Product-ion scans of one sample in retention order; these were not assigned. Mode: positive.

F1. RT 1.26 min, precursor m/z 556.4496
peak_list <- data.frame(m_z = c(100.1115, 119.0899, 133.0629, 133.0850, 161.1293, 263.1298, 371.2327, 405.3741, 457.2576, 467.3904, 503.4061, 521.4197, 539.4305, 556.4437),
  ab = c(235, 84, 78, 82, 138, 118, 149, 130, 606, 124, 389, 995, 516, 999))

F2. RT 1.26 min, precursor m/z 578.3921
peak_list <- data.frame(m_z = c(104.1078, 184.0735, 502.3295, 520.3394, 578.3925),
  ab = c(20, 139, 67, 999, 128))

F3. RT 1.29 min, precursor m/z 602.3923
peak_list <- data.frame(m_z = c(104.1070, 184.0718, 526.3289, 544.3393, 602.3936),
  ab = c(22, 111, 55, 999, 129))

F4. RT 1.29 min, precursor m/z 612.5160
peak_list <- data.frame(m_z = c(100.1121, 281.2430, 299.2589, 317.2715, 356.2189, 415.2469, 552.3516, 559.4263, 559.4586, 577.4688, 577.4877, 595.1700, 595.4541, 612.5129),
  ab = c(213, 34, 26, 36, 19, 21, 24, 24, 52, 51, 24, 31, 43, 999))

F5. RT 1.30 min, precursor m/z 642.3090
peak_list <- data.frame(m_z = c(104.1066, 162.9501, 282.0410, 296.0551, 343.1947, 479.1887, 523.2089, 526.2574, 582.2839, 598.2875, 612.2891, 625.2736, 625.4691, 642.3075),
  ab = c(30, 8, 22, 15, 113, 68, 44, 76, 310, 22, 8, 8, 12, 999))

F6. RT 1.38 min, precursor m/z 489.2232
peak_list <- data.frame(m_z = c(59.0628, 105.0701, 209.1104, 250.1134, 321.2465, 416.2075, 416.2251, 429.1479, 431.1726, 472.2772, 487.6611, 489.2284),
  ab = c(269, 11, 7, 8, 6, 14, 8, 12, 11, 13, 7, 999))

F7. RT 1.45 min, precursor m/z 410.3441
peak_list <- data.frame(m_z = c(89.0624, 133.0870, 239.1477, 268.1617, 268.1782, 311.1812, 339.3070, 349.1660, 350.1708, 357.2775, 375.2851, 375.2933, 393.2286, 393.3214),
  ab = c(155, 208, 903, 188, 64, 69, 72, 73, 389, 221, 94, 75, 135, 999))

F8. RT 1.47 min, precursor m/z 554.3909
peak_list <- data.frame(m_z = c(184.0730, 478.3301, 496.3402, 554.3923),
  ab = c(256, 55, 999, 177))

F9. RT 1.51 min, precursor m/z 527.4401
peak_list <- data.frame(m_z = c(59.0625, 100.1088, 101.1161, 104.1071, 184.0738, 386.2753, 468.2539, 474.3651, 492.3574, 502.3358, 510.3095, 510.3253, 510.3954, 527.4412),
  ab = c(238, 21, 21, 31, 39, 19, 16, 22, 17, 24, 25, 52, 27, 999))

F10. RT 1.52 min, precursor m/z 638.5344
peak_list <- data.frame(m_z = c(83.0870, 100.1126, 184.0725, 300.2893, 371.2300, 478.2580, 496.3365, 518.3221, 521.4214, 534.2857, 539.4337, 560.3727, 578.3763, 638.5297),
  ab = c(11, 155, 26, 11, 8, 25, 26, 9, 17, 95, 12, 15, 57, 999))

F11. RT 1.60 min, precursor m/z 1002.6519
peak_list <- data.frame(m_z = c(459.2458, 478.3307, 496.3402, 497.3337, 510.3582, 518.3243, 519.3192, 754.9902, 954.5580, 991.6711, 1002.6528),
  ab = c(9, 8, 54, 6, 11, 51, 7, 6, 7, 146, 999))

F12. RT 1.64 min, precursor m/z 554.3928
peak_list <- data.frame(m_z = c(104.1079, 184.0735, 478.3280, 496.3391, 554.3923),
  ab = c(28, 133, 80, 999, 124))

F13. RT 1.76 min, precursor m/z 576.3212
peak_list <- data.frame(m_z = c(100.1132, 165.0309, 183.0412, 229.0016, 379.1053, 435.1696, 477.2142, 559.2977, 576.3204),
  ab = c(97, 33, 97, 318, 100, 928, 999, 32, 951))

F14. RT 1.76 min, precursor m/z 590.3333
peak_list <- data.frame(m_z = c(100.1133, 165.0317, 183.0416, 229.0020, 379.1073, 417.1627, 435.1685, 491.2317, 590.3339),
  ab = c(57, 31, 100, 265, 86, 21, 999, 412, 698))

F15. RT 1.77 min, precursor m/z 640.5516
peak_list <- data.frame(m_z = c(83.0870, 100.1128, 127.1117, 184.0715, 225.1830, 281.2486, 317.2761, 523.3651, 577.4825, 580.3928, 622.3618, 640.5508),
  ab = c(12, 209, 7, 5, 8, 18, 6, 6, 14, 11, 7, 999))

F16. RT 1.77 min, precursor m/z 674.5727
peak_list <- data.frame(m_z = c(100.1134, 184.0735, 544.3203, 552.8159, 557.1583, 574.3868, 575.3602, 575.4044, 614.1866, 614.4058, 615.2847, 616.1838, 639.4597, 674.5712),
  ab = c(258, 197, 17, 28, 14, 30, 15, 347, 34, 27, 28, 68, 25, 999))

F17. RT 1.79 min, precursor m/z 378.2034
peak_list <- data.frame(m_z = c(100.1110, 201.0461, 249.0807, 256.9652, 257.9632, 277.1369, 279.0932, 294.1404, 296.1503, 305.1304, 319.1927, 361.1912, 361.2038, 378.2026),
  ab = c(75, 128, 29, 43, 79, 31, 999, 32, 112, 168, 627, 53, 35, 195))

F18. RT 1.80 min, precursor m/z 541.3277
peak_list <- data.frame(m_z = c(104.1068, 184.0706, 219.1744, 281.2500, 317.2622, 339.2886, 393.1657, 457.2058, 504.3457, 505.4280, 506.4296, 511.7907, 523.4445, 541.3310),
  ab = c(100, 44, 91, 78, 38, 71, 47, 67, 117, 94, 35, 80, 93, 999))

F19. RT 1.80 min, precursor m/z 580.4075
peak_list <- data.frame(m_z = c(104.1063, 184.0731, 504.3454, 522.3547, 580.4062),
  ab = c(29, 127, 64, 999, 135))

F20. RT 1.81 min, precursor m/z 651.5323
peak_list <- data.frame(m_z = c(59.0628, 100.1105, 184.0770, 349.2183, 472.3649, 472.3793, 511.3186, 522.3466, 523.3826, 552.3232, 591.2431, 591.3495, 591.3887, 651.5253),
  ab = c(96, 6, 17, 34, 6, 12, 17, 30, 9, 7, 18, 35, 28, 999))

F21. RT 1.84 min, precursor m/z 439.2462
peak_list <- data.frame(m_z = c(135.0809, 263.1248, 319.1941, 320.1950, 379.2166, 379.2511, 439.2466),
  ab = c(28, 25, 999, 21, 126, 29, 237))

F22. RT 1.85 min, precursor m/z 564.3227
peak_list <- data.frame(m_z = c(100.1119, 220.1239, 223.1482, 235.1460, 237.1633, 281.1077, 299.1202, 313.1379, 331.1425, 339.2491, 340.2550, 465.2166, 547.2604, 564.3201),
  ab = c(158, 73, 57, 492, 79, 22, 22, 73, 251, 41, 58, 179, 21, 999))

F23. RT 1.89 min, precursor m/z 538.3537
peak_list <- data.frame(m_z = c(100.1124, 259.0126, 409.1124, 439.2480, 465.1776, 467.3899, 478.1839, 480.3439, 485.3969, 503.4088, 521.1922, 521.2404, 521.4179, 538.3502),
  ab = c(329, 395, 86, 420, 342, 109, 136, 999, 83, 389, 121, 109, 375, 842))

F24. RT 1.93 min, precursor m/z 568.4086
peak_list <- data.frame(m_z = c(104.1078, 184.0737, 492.3474, 510.3569, 568.4105),
  ab = c(25, 120, 72, 999, 138))

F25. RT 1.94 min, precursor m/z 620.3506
peak_list <- data.frame(m_z = c(100.1127, 184.0718, 213.0502, 259.0142, 377.1015, 409.1167, 433.1560, 465.1816, 521.2420, 533.3001),
  ab = c(69, 102, 76, 142, 35, 103, 21, 999, 144, 23))

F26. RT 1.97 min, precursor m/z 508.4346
peak_list <- data.frame(m_z = c(83.0872, 100.1134, 104.1082, 184.0739, 322.0297, 323.0287, 377.0880, 378.0915, 379.0960, 434.1593, 435.1573, 491.2206, 491.3631, 508.4365),
  ab = c(46, 463, 222, 104, 112, 49, 69, 117, 310, 88, 308, 363, 73, 999))

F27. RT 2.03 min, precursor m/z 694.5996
peak_list <- data.frame(m_z = c(100.1125, 164.1203, 184.0736, 279.2346, 405.3708, 532.3405, 559.4666, 577.4789, 577.5027, 579.5326, 595.4850, 634.4426, 636.4216, 694.5970),
  ab = c(136, 15, 194, 15, 17, 26, 25, 35, 17, 278, 15, 84, 25, 999))

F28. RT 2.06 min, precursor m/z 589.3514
peak_list <- data.frame(m_z = c(59.0635, 100.1127, 101.1135, 377.0950, 378.0903, 433.1523, 434.1577, 587.4482),
  ab = c(999, 530, 222, 71, 101, 433, 911, 50))

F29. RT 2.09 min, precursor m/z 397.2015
peak_list <- data.frame(m_z = c(69.0339, 91.0551, 107.0904, 119.0858, 131.0863, 133.0630, 135.0800, 197.1187, 256.9620, 263.1282, 296.1961, 380.1671, 397.2059),
  ab = c(20, 18, 38, 514, 21, 60, 57, 26, 29, 186, 21, 24, 999))

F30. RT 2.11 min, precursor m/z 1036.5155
peak_list <- data.frame(m_z = c(119.0854, 307.1170, 397.2001, 411.1796, 531.2733, 548.2994, 1036.5084),
  ab = c(37, 25, 64, 37, 999, 440, 328))

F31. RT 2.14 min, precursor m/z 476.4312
peak_list <- data.frame(m_z = c(55.0583, 83.0868, 100.1128, 195.1210, 295.1940, 296.1977, 355.2139, 356.2179, 356.2553, 377.3243, 393.2281, 416.2241, 416.2809, 476.4309),
  ab = c(8, 16, 215, 10, 145, 292, 36, 102, 24, 15, 10, 8, 12, 999))

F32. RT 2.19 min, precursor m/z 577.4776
peak_list <- data.frame(m_z = c(119.0854, 120.0885, 133.0643, 263.1273, 264.1307, 307.1192, 397.2037, 398.2041, 411.1804, 412.1814, 531.2744, 532.2771, 559.4714, 577.4828),
  ab = c(301, 108, 65, 96, 74, 30, 49, 104, 27, 54, 81, 999, 112, 338))

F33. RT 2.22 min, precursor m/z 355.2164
peak_list <- data.frame(m_z = c(295.1947, 355.2175),
  ab = c(999, 124))

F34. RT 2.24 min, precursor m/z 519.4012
peak_list <- data.frame(m_z = c(239.1647, 295.1945, 303.2201, 405.3072, 459.1961, 459.2233, 459.2656, 460.2507, 465.3704, 466.3768, 501.3975, 502.2180, 502.3956, 519.4028),
  ab = c(42, 56, 20, 28, 82, 33, 26, 23, 30, 18, 62, 28, 19, 999))

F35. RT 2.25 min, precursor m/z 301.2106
peak_list <- data.frame(m_z = c(90.0689, 100.1132, 105.0706, 132.9394, 180.9780, 188.9923, 240.9852, 241.0399, 245.0568, 255.1103, 283.1629, 284.1422, 284.1887, 301.2126),
  ab = c(8, 15, 6, 10, 182, 36, 14, 14, 9, 14, 10, 20, 15, 999))

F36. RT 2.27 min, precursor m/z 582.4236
peak_list <- data.frame(m_z = c(184.0726, 506.3606, 524.3707, 582.4199),
  ab = c(119, 61, 999, 155))

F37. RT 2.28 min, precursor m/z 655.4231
peak_list <- data.frame(m_z = c(59.0630, 125.1084, 285.1215, 301.2170, 403.1948, 431.1474, 449.1479, 524.3704, 535.3320, 554.2639, 595.3134, 637.3037, 638.3130, 655.4211),
  ab = c(51, 19, 11, 15, 27, 36, 13, 15, 19, 11, 43, 131, 30, 999))

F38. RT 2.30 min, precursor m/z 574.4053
peak_list <- data.frame(m_z = c(59.0670, 100.1134, 119.0843, 184.0713, 423.2144, 454.1803, 514.3132, 539.2796, 556.3778, 556.4356, 556.4653, 557.2950, 572.5857, 574.3974),
  ab = c(21, 142, 37, 54, 22, 57, 24, 46, 19, 67, 19, 150, 25, 999))

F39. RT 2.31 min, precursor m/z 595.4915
peak_list <- data.frame(m_z = c(100.1124, 185.1172, 279.2320, 280.2400, 293.2498, 391.3556, 403.3574, 405.3719, 435.3482, 541.4654, 559.4716, 560.4784, 577.4831, 578.4891),
  ab = c(70, 54, 80, 50, 50, 205, 62, 152, 260, 64, 671, 286, 999, 53))

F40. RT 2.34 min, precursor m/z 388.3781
peak_list <- data.frame(m_z = c(83.0865, 100.1134, 111.0438, 129.0557, 241.1793, 259.2024, 289.2540, 328.2321, 335.3317, 353.3385, 371.2271, 371.2457, 371.3143, 388.3790),
  ab = c(105, 999, 49, 88, 30, 49, 32, 100, 40, 36, 106, 48, 202, 828))

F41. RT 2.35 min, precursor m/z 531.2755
peak_list <- data.frame(m_z = c(117.0709, 119.0855, 133.0647, 235.1457, 243.1044, 263.1277, 279.1235, 307.1199, 397.2007, 411.1816, 471.3090, 472.3043, 486.2237, 531.2738),
  ab = c(13, 356, 83, 33, 17, 57, 14, 39, 88, 60, 13, 49, 14, 999))

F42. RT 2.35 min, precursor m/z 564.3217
peak_list <- data.frame(m_z = c(100.1128, 216.1790, 220.1252, 223.1495, 225.0672, 235.1480, 237.1639, 281.1106, 313.1333, 331.1447, 465.2184, 505.2499, 529.4084, 564.3235),
  ab = c(59, 16, 68, 76, 24, 435, 56, 21, 48, 499, 116, 23, 30, 999))

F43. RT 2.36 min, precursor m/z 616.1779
peak_list <- data.frame(m_z = c(461.1903, 498.1479, 557.1590, 616.1757),
  ab = c(5, 12, 105, 999))

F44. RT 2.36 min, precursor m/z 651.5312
peak_list <- data.frame(m_z = c(59.0629, 100.1111, 104.1094, 124.9967, 184.0728, 185.0751, 369.1586, 524.3743, 543.8398, 562.3025, 615.4642, 634.3307, 651.5286),
  ab = c(74, 17, 21, 15, 453, 86, 26, 49, 18, 14, 19, 25, 999))

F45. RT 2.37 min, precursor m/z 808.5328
peak_list <- data.frame(m_z = c(104.1086, 487.2811, 488.2857, 543.3427, 543.8442, 546.3518, 547.3577, 808.5337),
  ab = c(30, 196, 127, 146, 20, 999, 432, 405))

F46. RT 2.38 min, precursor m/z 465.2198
peak_list <- data.frame(m_z = c(119.0876, 131.0859, 220.1230, 223.1466, 225.0625, 235.1474, 237.1663, 281.1080, 299.1234, 313.1374, 331.1480, 361.2076, 405.2279, 465.2256),
  ab = c(60, 55, 418, 291, 132, 999, 97, 80, 69, 92, 753, 180, 96, 411))

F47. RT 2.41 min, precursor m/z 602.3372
peak_list <- data.frame(m_z = c(100.1126, 244.9979, 262.0499, 321.0352, 377.0912, 433.1540, 482.1871, 503.2422, 532.2482, 532.2703, 541.2140, 602.3370),
  ab = c(102, 19, 24, 9, 48, 299, 6, 7, 17, 23, 15, 999))

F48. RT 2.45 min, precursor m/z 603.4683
peak_list <- data.frame(m_z = c(100.1123, 101.1136, 321.2102, 433.1522, 434.1585, 603.4648),
  ab = c(35, 22, 999, 51, 47, 847))

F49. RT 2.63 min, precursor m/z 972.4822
peak_list <- data.frame(m_z = c(525.1784, 581.2426, 637.3043, 638.3097, 654.3321, 972.4813),
  ab = c(26, 163, 999, 55, 337, 240))

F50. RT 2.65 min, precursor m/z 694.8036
peak_list <- data.frame(m_z = c(59.0626, 83.0885, 100.1129, 279.2288, 579.5372, 581.2460, 595.4930, 634.4457, 637.3049, 654.3333, 654.3580, 656.2800, 686.2865, 694.8016),
  ab = c(238, 51, 794, 154, 999, 334, 82, 67, 864, 144, 61, 269, 161, 437))

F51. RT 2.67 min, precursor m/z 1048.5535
peak_list <- data.frame(m_z = c(531.2715, 630.3779, 724.3831, 736.4087, 988.5588, 1017.5630),
  ab = c(32, 22, 432, 999, 67, 27))

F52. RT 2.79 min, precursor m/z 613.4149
peak_list <- data.frame(m_z = c(179.1060, 219.1748, 279.2302, 280.2330, 297.2372, 315.2516, 360.1867, 484.2403, 540.3131, 553.2495, 560.4875, 578.4852, 596.4937, 613.4186),
  ab = c(75, 320, 145, 128, 86, 99, 79, 117, 189, 288, 150, 396, 354, 999))

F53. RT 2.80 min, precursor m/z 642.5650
peak_list <- data.frame(m_z = c(133.0855, 245.2244, 263.2352, 281.2452, 299.2615, 317.2688, 361.2288, 362.2250, 415.2505, 522.3727, 543.4012, 560.3743, 625.4880, 642.5591),
  ab = c(36, 40, 91, 234, 38, 130, 63, 28, 43, 28, 46, 53, 198, 999))

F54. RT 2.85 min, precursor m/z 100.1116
peak_list <- data.frame(m_z = c(53.0408, 55.0577, 83.0874, 100.1139),
  ab = c(39, 999, 670, 537))

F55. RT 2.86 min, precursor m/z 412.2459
peak_list <- data.frame(m_z = c(55.0612, 83.0883, 88.1125, 100.1135, 313.1566, 325.1914, 325.2695, 395.2732, 412.2472),
  ab = c(28, 117, 57, 968, 22, 79, 23, 50, 999))

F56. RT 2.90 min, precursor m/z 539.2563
peak_list <- data.frame(m_z = c(107.0506, 129.0685, 131.0501, 131.0845, 144.0559, 145.0627, 159.0802, 175.0150, 231.0790, 253.1224, 483.1502, 483.1965, 522.4251, 539.2540),
  ab = c(54, 10, 22, 35, 21, 16, 278, 97, 92, 35, 12, 134, 25, 999))

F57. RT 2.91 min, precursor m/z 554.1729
peak_list <- data.frame(m_z = c(207.0318, 223.0642, 250.9693, 266.9997, 281.0516, 297.0888, 327.2025, 355.0688, 371.1005, 419.1744, 420.1786, 429.0927, 537.1602, 537.4386),
  ab = c(137, 271, 38, 147, 252, 99, 29, 761, 999, 79, 84, 38, 25, 178))

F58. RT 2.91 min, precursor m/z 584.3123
peak_list <- data.frame(m_z = c(100.1127, 159.0799, 171.1161, 175.0154, 231.0779, 253.1226, 351.1994, 483.1838, 483.1993, 485.2703, 539.2565, 549.4479, 567.4633, 584.3156),
  ab = c(30, 171, 23, 51, 65, 45, 37, 24, 55, 31, 759, 37, 32, 999))

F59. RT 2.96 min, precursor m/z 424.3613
peak_list <- data.frame(m_z = c(89.0610, 100.1113, 133.0795, 177.1085, 180.1765, 208.1708, 239.1445, 295.1141, 308.2729, 323.2236, 325.2855, 325.3046, 407.3425, 424.3562),
  ab = c(67, 157, 92, 49, 99, 169, 541, 85, 65, 89, 999, 155, 124, 569))

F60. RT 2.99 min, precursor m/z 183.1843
peak_list <- data.frame(m_z = c(59.0627, 60.0472, 77.0418, 83.0877, 84.0483, 84.0813, 99.0535, 101.1089, 113.0683, 124.0778, 141.1010, 141.1111, 141.1446, 183.1838),
  ab = c(40, 7, 31, 51, 60, 24, 9, 96, 55, 19, 41, 10, 21, 999))

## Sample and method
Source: Homo sapiens
Treatment: peak exercise
Material: plasma
Method: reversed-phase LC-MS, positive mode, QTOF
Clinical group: scleroderma, low risk of PAH
Study: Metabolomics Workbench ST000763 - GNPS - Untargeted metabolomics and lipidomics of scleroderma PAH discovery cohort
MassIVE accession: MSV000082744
